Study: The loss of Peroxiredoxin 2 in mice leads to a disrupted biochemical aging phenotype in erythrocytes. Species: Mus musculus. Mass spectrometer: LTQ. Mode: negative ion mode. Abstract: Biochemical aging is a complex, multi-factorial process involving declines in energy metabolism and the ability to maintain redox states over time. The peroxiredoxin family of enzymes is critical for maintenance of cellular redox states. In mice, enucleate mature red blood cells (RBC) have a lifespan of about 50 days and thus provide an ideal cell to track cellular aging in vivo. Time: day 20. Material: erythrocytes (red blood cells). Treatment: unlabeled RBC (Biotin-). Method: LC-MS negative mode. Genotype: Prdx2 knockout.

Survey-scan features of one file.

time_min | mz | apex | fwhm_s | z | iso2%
5.55 | 778.1 | 4.7e3 | 5 | - | -
5.56 | 392.5 | 1.4e4 | 6 | - | -
5.56 | 425.4 | 1.4e4 | 3 | - | -
5.56 | 720.8 | 1.3e4 | 3 | - | -
5.56 | 887.2 | 1.3e4 | 3 | 1 | -
5.56 | 384.5 | 8.9e3 | 5 | - | -
5.56 | 570.1 | 8.7e3 | 6 | - | -
5.56 | 562.6 | 6.9e3 | 4 | - | -
5.56 | 421.6 | 6.1e3 | 6 | - | -
5.56 | 493.5 | 5.7e3 | 3 | - | -
5.56 | 784.5 | 1.6e4 | 9 | - | -
5.56 | 887.0 | 1.4e4 | 3 | 1 | -
5.56 | 719.6 | 1.2e4 | 6 | - | -
5.56 | 870.2 | 1.1e4 | 4 | - | -
5.56 | 731.6 | 1.1e4 | 3 | - | -
5.56 | 426.6 | 8.4e3 | 2 | - | -
5.56 | 817.8 | 8.0e3 | 2 | - | -
5.56 | 640.2 | 7.9e3 | 3 | - | -
5.56 | 594.7 | 7.0e3 | 7 | - | -
5.56 | 108.1 | 6.9e3 | 5 | - | -
5.56 | 236.4 | 6.2e3 | 3 | - | -
5.56 | 693.5 | 6.1e3 | 2 | - | -
5.56 | 705.7 | 5.8e3 | 3 | - | -
5.56 | 498.4 | 5.8e3 | 4 | - | -
5.56 | 470.1 | 5.3e3 | 4 | - | -
5.56 | 652.9 | 5.3e3 | 4 | - | -
5.56 | 710.3 | 5.3e3 | 3 | - | -
5.56 | 464.7 | 4.9e3 | 2 | - | -
5.57 | 208.2 | 1.4e4 | 3 | - | -
5.57 | 119.1 | 1.3e4 | 5 | - | -
5.57 | 315.4 | 1.3e4 | 3 | - | -
5.57 | 872.8 | 9.7e3 | 3 | - | -
5.57 | 479.4 | 8.6e3 | 6 | - | -
5.57 | 507.4 | 8.5e3 | 3 | - | -
5.57 | 449.7 | 8.3e3 | 2 | - | -
5.57 | 160.1 | 6.5e3 | 5 | - | -
5.57 | 272.4 | 5.5e3 | 5 | - | -
5.57 | 376.2 | 5.2e3 | 2 | - | -
5.57 | 696.0 | 4.3e3 | 3 | - | -
5.57 | 468.3 | 4.0e3 | 3 | - | -
5.57 | 495.5 | 3.6e3 | 4 | - | -
5.58 | 538.5 | 1.0e4 | 9 | - | -
5.58 | 450.4 | 9.6e3 | 3 | - | -
5.58 | 326.5 | 9.1e3 | 3 | - | -
5.58 | 655.1 | 7.9e3 | 3 | - | -
5.58 | 342.4 | 7.6e3 | 3 | - | -
5.58 | 582.6 | 6.9e3 | 4 | - | -
5.58 | 520.6 | 6.1e3 | 5 | - | -
5.58 | 583.6 | 5.5e3 | 1 | - | -
5.58 | 238.4 | 3.1e3 | 4 | - | -
5.58 | 122.2 | 1.2e4 | 15 | - | -
5.58 | 721.9 | 1.0e4 | 5 | 1 | -
5.58 | 355.5 | 8.7e3 | 3 | - | -
5.58 | 690.6 | 8.7e3 | 4 | - | -
5.58 | 419.4 | 7.8e3 | 3 | - | -
5.58 | 275.2 | 5.8e3 | 3 | - | -
5.58 | 458.6 | 5.6e3 | 7 | - | -
5.59 | 843.1 | 1.2e4 | 2 | - | -
5.59 | 395.4 | 1.0e4 | 10 | - | -
5.59 | 217.2 | 6.8e3 | 4 | - | -
5.59 | 685.0 | 6.0e3 | 3 | - | -
5.59 | 593.8 | 5.5e3 | 4 | - | -
5.59 | 411.5 | 5.2e3 | 6 | - | -
5.59 | 397.8 | 4.4e3 | 3 | - | -
5.59 | 827.3 | 3.9e3 | 3 | - | -
5.59 | 569.9 | 1.1e4 | 3 | - | -
5.59 | 252.3 | 1.1e4 | 2 | - | -
5.59 | 804.2 | 1.1e4 | 2 | 1 | -
5.59 | 679.4 | 7.1e3 | 4 | - | -
5.59 | 768.4 | 6.1e3 | 2 | - | -
5.59 | 767.5 | 5.9e3 | 4 | - | -
5.59 | 853.6 | 4.9e3 | 4 | - | -
5.59 | 714.7 | 3.5e3 | 2 | - | -
5.60 | 608.8 | 9.2e3 | 3 | - | -
5.60 | 665.5 | 8.9e3 | 8 | - | -
5.60 | 438.5 | 8.4e3 | 6 | - | -
5.60 | 434.3 | 5.1e3 | 7 | - | -
5.61 | 722.5 | 1.7e4 | 3 | - | -
5.61 | 439.5 | 1.6e4 | 3 | - | -
5.61 | 440.6 | 1.5e4 | 2 | - | -
5.61 | 381.9 | 1.3e4 | 2 | - | -
5.61 | 822.3 | 8.9e3 | 8 | - | -
5.61 | 265.3 | 8.3e3 | 5 | - | -
5.61 | 142.5 | 8.0e3 | 4 | - | -
5.61 | 781.6 | 5.4e3 | 2 | - | -
5.61 | 837.4 | 1.6e4 | 2 | - | -
5.61 | 848.4 | 1.4e4 | 4 | - | -
5.61 | 844.3 | 1.3e4 | 12 | - | -
5.61 | 912.4 | 1.2e4 | 2 | - | -
5.61 | 448.5 | 1.1e4 | 20 | - | -
5.61 | 967.9 | 1.1e4 | 2 | - | -
5.61 | 443.3 | 1.1e4 | 3 | - | -
5.61 | 433.5 | 1.1e4 | 4 | - | -
5.61 | 432.3 | 1.0e4 | 3 | - | -
5.61 | 412.6 | 1.0e4 | 3 | - | -
5.61 | 803.2 | 9.5e3 | 3 | - | -
5.61 | 906.3 | 9.3e3 | 3 | - | -
5.61 | 496.2 | 9.1e3 | 2 | - | -
5.61 | 682.5 | 6.1e3 | 3 | - | -
5.61 | 337.3 | 4.1e3 | 5 | - | -
5.62 | 312.4 | 1.7e4 | 2 | - | -
5.62 | 485.3 | 1.6e4 | 2 | - | -
5.62 | 533.5 | 1.6e4 | 4 | 1 | -
5.62 | 428.4 | 1.3e4 | 4 | - | -
5.62 | 643.3 | 1.3e4 | 2 | - | -
5.62 | 588.2 | 1.2e4 | 2 | - | -
5.62 | 437.4 | 1.2e4 | 6 | - | -
5.62 | 368.4 | 1.1e4 | 2 | - | -
5.62 | 128.1 | 1.1e4 | 2 | - | -
5.62 | 902.5 | 1.1e4 | 4 | - | -
5.62 | 890.3 | 1.0e4 | 5 | - | -
5.62 | 651.7 | 1.0e4 | 4 | - | -
5.62 | 410.5 | 9.3e3 | 4 | - | -
5.62 | 154.2 | 6.9e3 | 6 | - | -
5.62 | 524.9 | 6.0e3 | 4 | - | -
5.62 | 677.2 | 4.7e3 | 3 | - | -
5.63 | 692.6 | 1.5e4 | 3 | - | -
5.63 | 148.2 | 1.3e4 | 12 | - | -
5.63 | 528.3 | 1.2e4 | 4 | 1 | -
5.63 | 689.3 | 1.2e4 | 8 | - | -
5.63 | 483.3 | 1.2e4 | 3 | - | -
5.63 | 189.2 | 1.1e4 | 11 | - | -
5.63 | 376.7 | 1.0e4 | 3 | - | -
5.63 | 881.8 | 9.9e3 | 10 | - | -
5.63 | 422.9 | 8.9e3 | 3 | - | -
5.63 | 545.6 | 8.3e3 | 4 | - | -
5.63 | 203.2 | 7.6e3 | 8 | - | -
5.63 | 666.5 | 7.4e3 | 9 | - | -
5.63 | 539.9 | 5.7e3 | 3 | - | -
5.63 | 467.5 | 5.3e3 | 5 | - | -
5.63 | 814.4 | 5.2e3 | 3 | - | -
5.63 | 721.4 | 1.5e4 | 4 | - | -
5.63 | 615.4 | 7.8e3 | 5 | - | -
5.63 | 671.4 | 6.6e3 | 2 | - | -
5.63 | 572.0 | 4.8e3 | 3 | - | -
5.63 | 597.3 | 4.3e3 | 3 | - | -
5.64 | 201.3 | 1.6e4 | 3 | - | -
5.64 | 152.2 | 1.5e4 | 8 | - | -
5.64 | 687.4 | 1.4e4 | 3 | - | -
5.64 | 392.3 | 1.3e4 | 6 | - | -
5.64 | 742.4 | 1.1e4 | 6 | - | -
5.64 | 511.1 | 1.1e4 | 4 | - | -
5.64 | 418.5 | 1.1e4 | 8 | - | -
5.64 | 343.2 | 1.0e4 | 4 | - | -
5.64 | 678.3 | 8.1e3 | 6 | - | -
5.64 | 226.3 | 8.1e3 | 2 | - | -
5.64 | 709.4 | 7.5e3 | 4 | - | -
5.64 | 738.6 | 7.1e3 | 3 | - | -
5.64 | 564.4 | 7.0e3 | 2 | - | -
5.64 | 471.0 | 6.8e3 | 4 | - | -
5.64 | 436.5 | 6.6e3 | 7 | - | -
5.64 | 662.0 | 6.6e3 | 4 | - | -
5.64 | 275.0 | 6.0e3 | 4 | - | -
5.64 | 287.5 | 5.8e3 | 5 | - | -
5.65 | 114.2 | 1.5e4 | 2 | - | -
5.65 | 629.1 | 1.4e4 | 3 | - | -
5.65 | 512.0 | 1.4e4 | 3 | - | -
5.65 | 729.0 | 1.3e4 | 3 | - | -
5.65 | 210.2 | 1.2e4 | 2 | - | -
5.65 | 209.3 | 1.0e4 | 3 | - | -
5.65 | 408.4 | 9.6e3 | 2 | - | -
5.65 | 498.4 | 9.4e3 | 3 | - | -
5.65 | 474.6 | 9.1e3 | 8 | - | -
5.66 | 538.5 | 1.4e4 | 3 | - | -
5.66 | 399.8 | 9.2e3 | 4 | - | -
5.66 | 358.1 | 7.5e3 | 3 | - | -
5.66 | 444.1 | 7.4e3 | 5 | - | -
5.66 | 208.1 | 6.0e3 | 3 | - | -
5.66 | 292.5 | 6.0e3 | 14 | - | -
5.66 | 901.6 | 5.4e3 | 6 | - | -
5.66 | 235.2 | 4.9e3 | 9 | - | -
5.66 | 887.3 | 1.7e4 | 5 | - | -
5.66 | 886.1 | 1.1e4 | 8 | - | -
5.66 | 338.7 | 1.1e4 | 2 | - | -
5.66 | 883.3 | 1.0e4 | 6 | - | -
5.66 | 178.1 | 1.0e4 | 2 | - | -
5.66 | 788.5 | 9.2e3 | 2 | - | -
5.66 | 413.0 | 8.4e3 | 1 | - | -
5.66 | 596.3 | 7.3e3 | 8 | - | -
5.66 | 240.3 | 7.2e3 | 3 | - | -
5.66 | 503.4 | 6.5e3 | 3 | - | -
5.66 | 370.4 | 6.4e3 | 3 | - | -
5.66 | 217.2 | 6.4e3 | 5 | - | -
5.66 | 414.2 | 5.9e3 | 8 | - | -
5.66 | 724.9 | 5.8e3 | 4 | - | -
5.66 | 731.3 | 5.5e3 | 4 | - | -
5.66 | 705.5 | 4.3e3 | 4 | - | -
5.67 | 694.4 | 8.1e3 | 5 | - | -
5.67 | 889.5 | 7.8e3 | 3 | - | -
5.67 | 903.8 | 7.6e3 | 2 | - | -
5.67 | 827.5 | 7.3e3 | 3 | - | -
5.67 | 618.2 | 6.8e3 | 2 | - | -
5.67 | 386.8 | 6.6e3 | 10 | - | -
5.67 | 288.4 | 5.3e3 | 9 | - | -
5.67 | 268.4 | 5.2e3 | 2 | - | -
5.67 | 679.4 | 5.0e3 | 4 | - | -
5.67 | 237.3 | 5.0e3 | 5 | - | -
5.67 | 424.4 | 5.0e3 | 2 | - | -
5.67 | 324.4 | 4.9e3 | 4 | - | -
5.67 | 390.4 | 4.4e3 | 3 | - | -
5.67 | 800.4 | 3.9e3 | 6 | - | -
5.67 | 621.6 | 1.3e4 | 4 | - | -
5.67 | 222.2 | 1.2e4 | 6 | - | -
5.67 | 354.6 | 1.0e4 | 2 | - | -
5.67 | 523.6 | 6.9e3 | 6 | - | -
5.67 | 880.4 | 2.9e3 | 2 | - | -
5.68 | 398.8 | 1.5e4 | 13 | - | -
5.68 | 441.5 | 1.3e4 | 2 | - | -
5.68 | 464.4 | 9.7e3 | 5 | - | -
5.68 | 663.9 | 9.5e3 | 4 | - | -
5.68 | 808.5 | 9.0e3 | 5 | - | -
5.68 | 505.5 | 9.0e3 | 3 | - | -
5.68 | 348.5 | 8.8e3 | 4 | - | -
5.68 | 870.3 | 8.5e3 | 3 | - | -
5.68 | 391.5 | 6.2e3 | 2 | - | -
5.68 | 394.1 | 5.8e3 | 4 | - | -
5.68 | 304.3 | 4.6e3 | 7 | - | -
5.68 | 669.1 | 3.9e3 | 4 | - | -
5.69 | 506.8 | 1.1e4 | 5 | - | -
5.69 | 385.3 | 8.5e3 | 9 | - | -
5.69 | 272.4 | 7.8e3 | 3 | - | -
5.69 | 680.7 | 7.7e3 | 3 | - | -
5.69 | 903.1 | 7.3e3 | 4 | - | -
5.69 | 677.7 | 6.1e3 | 3 | - | -
5.69 | 411.5 | 5.3e3 | 3 | - | -
5.69 | 854.3 | 4.7e3 | 5 | - | -
5.69 | 607.9 | 3.5e3 | 3 | - | -
5.69 | 917.8 | 3.3e3 | 3 | - | -
5.69 | 515.3 | 9.6e3 | 4 | - | -
5.69 | 709.0 | 8.3e3 | 2 | - | -
5.69 | 692.4 | 6.8e3 | 3 | - | -
5.69 | 522.7 | 6.5e3 | 4 | - | -
5.69 | 273.2 | 6.1e3 | 3 | - | -
5.69 | 520.7 | 5.7e3 | 5 | - | -
5.69 | 838.5 | 5.6e3 | 8 | - | -
5.69 | 869.5 | 5.0e3 | 4 | - | -
5.70 | 301.2 | 1.3e4 | 7 | - | -
5.70 | 804.6 | 1.3e4 | 6 | - | -
5.70 | 231.2 | 1.0e4 | 3 | - | -
5.70 | 461.5 | 1.0e4 | 7 | 1 | -
5.70 | 280.4 | 1.0e4 | 6 | - | -
5.70 | 644.5 | 8.8e3 | 3 | - | -
5.70 | 768.5 | 5.0e3 | 6 | - | -
5.70 | 654.0 | 3.9e3 | 2 | - | -
5.71 | 859.1 | 1.5e4 | 11 | - | -
5.71 | 746.4 | 1.5e4 | 8 | - | -
5.71 | 721.5 | 1.1e4 | 2 | 1 | -
5.71 | 397.6 | 9.7e3 | 5 | - | -
5.71 | 369.4 | 8.8e3 | 4 | - | -
5.71 | 428.9 | 7.4e3 | 4 | - | -
5.71 | 427.9 | 7.2e3 | 4 | - | -
5.71 | 860.1 | 1.5e4 | 2 | - | -
5.71 | 223.2 | 1.2e4 | 2 | - | -
5.71 | 120.2 | 1.2e4 | 26 | - | -
5.71 | 482.8 | 1.0e4 | 2 | - | -
5.71 | 471.5 | 9.7e3 | 2 | - | -
5.71 | 694.6 | 8.2e3 | 7 | - | -
5.71 | 425.5 | 7.4e3 | 9 | - | -
5.71 | 775.6 | 6.8e3 | 3 | - | -
5.71 | 421.3 | 6.5e3 | 3 | - | -
5.71 | 296.4 | 6.4e3 | 5 | - | -
5.71 | 354.3 | 6.3e3 | 3 | - | -
5.71 | 585.5 | 5.4e3 | 2 | - | -
5.71 | 238.3 | 3.8e3 | 4 | - | -
5.72 | 830.9 | 1.6e4 | 3 | - | -
5.72 | 420.5 | 1.1e4 | 4 | - | -
5.72 | 502.3 | 1.0e4 | 1 | - | -
5.72 | 353.2 | 8.4e3 | 8 | - | -
5.72 | 371.2 | 8.3e3 | 7 | - | -
5.72 | 818.5 | 7.3e3 | 13 | - | -
5.72 | 416.3 | 6.9e3 | 3 | - | -
5.72 | 555.1 | 6.1e3 | 4 | - | -
5.72 | 426.5 | 5.4e3 | 4 | - | -
5.72 | 681.3 | 5.2e3 | 4 | - | -
5.72 | 815.6 | 5.2e3 | 2 | - | -
5.72 | 393.7 | 4.8e3 | 3 | - | -
5.72 | 433.4 | 3.8e3 | 10 | - | -
5.73 | 526.3 | 1.3e4 | 3 | - | -
5.73 | 794.5 | 1.3e4 | 2 | - | -
5.73 | 483.2 | 1.1e4 | 5 | - | -
5.73 | 765.3 | 8.1e3 | 6 | - | -
5.73 | 641.8 | 8.0e3 | 2 | - | -
5.73 | 633.9 | 8.0e3 | 6 | - | -
5.73 | 569.9 | 7.9e3 | 2 | 1 | -
5.73 | 609.9 | 7.7e3 | 9 | - | -
5.73 | 394.5 | 7.6e3 | 8 | - | -
5.73 | 827.5 | 6.7e3 | 3 | - | -
5.73 | 457.5 | 3.5e3 | 3 | - | -
5.73 | 373.3 | 1.4e4 | 4 | - | -
5.73 | 460.5 | 1.4e4 | 2 | - | -
5.73 | 212.2 | 1.3e4 | 12 | - | -
5.73 | 423.3 | 1.3e4 | 9 | - | -
5.73 | 208.2 | 7.9e3 | 15 | - | -
5.73 | 901.6 | 7.3e3 | 4 | - | -
5.73 | 397.0 | 7.2e3 | 2 | - | -
5.73 | 276.5 | 6.7e3 | 2 | - | -
5.73 | 224.2 | 5.4e3 | 7 | - | -
5.73 | 904.6 | 5.0e3 | 5 | - | -
5.73 | 430.4 | 4.3e3 | 7 | - | -
5.73 | 110.2 | 2.4e3 | 5 | - | -
5.74 | 326.5 | 1.1e4 | 10 | - | -
5.74 | 482.3 | 9.9e3 | 4 | - | -
5.74 | 605.6 | 8.1e3 | 2 | - | -
5.74 | 637.8 | 7.8e3 | 4 | - | -
5.74 | 744.5 | 7.7e3 | 3 | - | -
5.74 | 427.3 | 7.3e3 | 9 | - | -
5.74 | 675.8 | 5.8e3 | 5 | - | -
5.75 | 335.5 | 1.6e4 | 3 | - | -
5.75 | 885.1 | 1.1e4 | 5 | - | -
5.75 | 603.6 | 1.0e4 | 2 | - | -
5.75 | 315.2 | 8.9e3 | 8 | - | -
5.75 | 747.5 | 8.8e3 | 16 | - | -
5.75 | 336.4 | 8.3e3 | 2 | - | -
5.75 | 872.2 | 7.4e3 | 6 | - | -
5.75 | 667.8 | 7.0e3 | 7 | - | -
5.75 | 577.8 | 6.2e3 | 4 | - | -
5.75 | 449.5 | 5.7e3 | 4 | - | -
5.75 | 439.5 | 5.7e3 | 2 | - | -
5.75 | 389.4 | 5.1e3 | 9 | - | -
5.75 | 370.7 | 4.7e3 | 4 | - | -
5.75 | 966.6 | 4.2e3 | 3 | - | -
5.75 | 306.3 | 4.1e3 | 6 | - | -
5.75 | 489.3 | 3.2e3 | 5 | - | -
5.75 | 372.8 | 1.4e4 | 5 | - | -
5.75 | 743.4 | 9.9e3 | 4 | - | -
5.75 | 375.3 | 9.1e3 | 9 | - | -
5.75 | 226.3 | 8.8e3 | 3 | - | -
5.75 | 687.4 | 8.1e3 | 7 | - | -
5.75 | 422.6 | 7.5e3 | 6 | - | -
5.75 | 706.8 | 7.3e3 | 5 | - | -
5.75 | 680.2 | 6.7e3 | 6 | - | -
5.75 | 371.6 | 6.5e3 | 7 | - | -
5.75 | 204.3 | 5.6e3 | 8 | - | -
5.75 | 505.0 | 4.5e3 | 3 | - | -
5.75 | 390.7 | 4.2e3 | 4 | - | -
5.75 | 909.2 | 4.2e3 | 4 | - | -
5.76 | 298.4 | 1.2e4 | 9 | - | -
5.76 | 512.3 | 1.1e4 | 3 | - | -
5.76 | 837.4 | 1.1e4 | 5 | - | -
5.76 | 688.4 | 8.8e3 | 6 | - | -
5.76 | 294.3 | 8.3e3 | 4 | - | -
5.76 | 436.4 | 8.3e3 | 2 | - | -
5.76 | 441.0 | 7.5e3 | 3 | - | -
5.76 | 307.3 | 6.1e3 | 5 | - | -
5.76 | 376.5 | 5.9e3 | 4 | - | -
5.76 | 360.3 | 5.0e3 | 4 | - | -
5.76 | 880.3 | 4.2e3 | 2 | - | -
5.76 | 490.8 | 3.9e3 | 5 | - | -
5.76 | 701.6 | 3.5e3 | 4 | - | -
5.77 | 392.7 | 1.5e4 | 9 | - | -
5.77 | 804.2 | 1.3e4 | 2 | 1 | -
5.77 | 314.4 | 9.8e3 | 6 | - | -
5.77 | 691.8 | 9.2e3 | 3 | - | -
5.77 | 795.5 | 5.2e3 | 9 | - | -
5.77 | 824.6 | 4.6e3 | 4 | - | -
5.77 | 236.3 | 1.5e4 | 4 | - | -
5.77 | 508.1 | 1.2e4 | 4 | - | -
5.77 | 358.3 | 1.0e4 | 4 | - | -
5.77 | 374.4 | 7.2e3 | 3 | - | -
5.77 | 639.0 | 6.8e3 | 8 | - | -
5.77 | 678.1 | 6.5e3 | 3 | - | -
5.77 | 849.4 | 6.4e3 | 4 | - | -
5.77 | 216.4 | 5.9e3 | 4 | - | -
5.77 | 864.4 | 4.9e3 | 3 | - | -
5.77 | 372.1 | 4.6e3 | 8 | - | -
5.77 | 738.1 | 3.9e3 | 2 | - | -
5.78 | 690.9 | 1.0e4 | 8 | - | -
5.78 | 507.5 | 1.0e4 | 11 | - | -
5.78 | 246.3 | 9.6e3 | 3 | - | -
5.78 | 177.2 | 7.7e3 | 23 | - | -
5.78 | 258.4 | 6.7e3 | 7 | - | -
5.78 | 669.4 | 5.8e3 | 10 | - | -
5.79 | 627.4 | 1.5e4 | 9 | - | -
5.79 | 645.7 | 1.5e4 | 17 | - | -
5.79 | 628.3 | 1.2e4 | 3 | - | -
5.79 | 506.2 | 1.1e4 | 5 | - | -
5.79 | 538.5 | 1.0e4 | 5 | - | -
5.79 | 709.4 | 9.9e3 | 2 | - | -
5.79 | 327.4 | 9.6e3 | 14 | - | -
5.79 | 690.4 | 9.6e3 | 12 | - | -
5.79 | 676.8 | 9.2e3 | 3 | - | -
5.79 | 484.1 | 8.3e3 | 2 | - | -
5.79 | 230.1 | 7.6e3 | 14 | - | -
5.79 | 465.5 | 6.3e3 | 3 | - | -
5.79 | 658.5 | 6.0e3 | 3 | - | -
5.79 | 142.2 | 5.6e3 | 24 | - | -
5.79 | 563.6 | 4.4e3 | 2 | - | -
5.79 | 337.5 | 4.3e3 | 2 | - | -
5.79 | 289.2 | 4.2e3 | 5 | - | -
5.79 | 686.7 | 3.7e3 | 2 | - | -
5.79 | 322.9 | 3.3e3 | 2 | - | -
5.79 | 847.3 | 1.4e4 | 6 | - | -
5.79 | 767.5 | 1.3e4 | 11 | - | -
5.79 | 642.0 | 1.3e4 | 2 | - | -
5.79 | 242.3 | 1.1e4 | 15 | - | -
5.79 | 505.8 | 1.1e4 | 8 | - | -
5.79 | 692.6 | 9.9e3 | 2 | - | -
5.79 | 467.2 | 9.9e3 | 2 | 1 | -
5.79 | 722.1 | 8.5e3 | 3 | - | -
5.79 | 483.5 | 8.4e3 | 2 | - | -
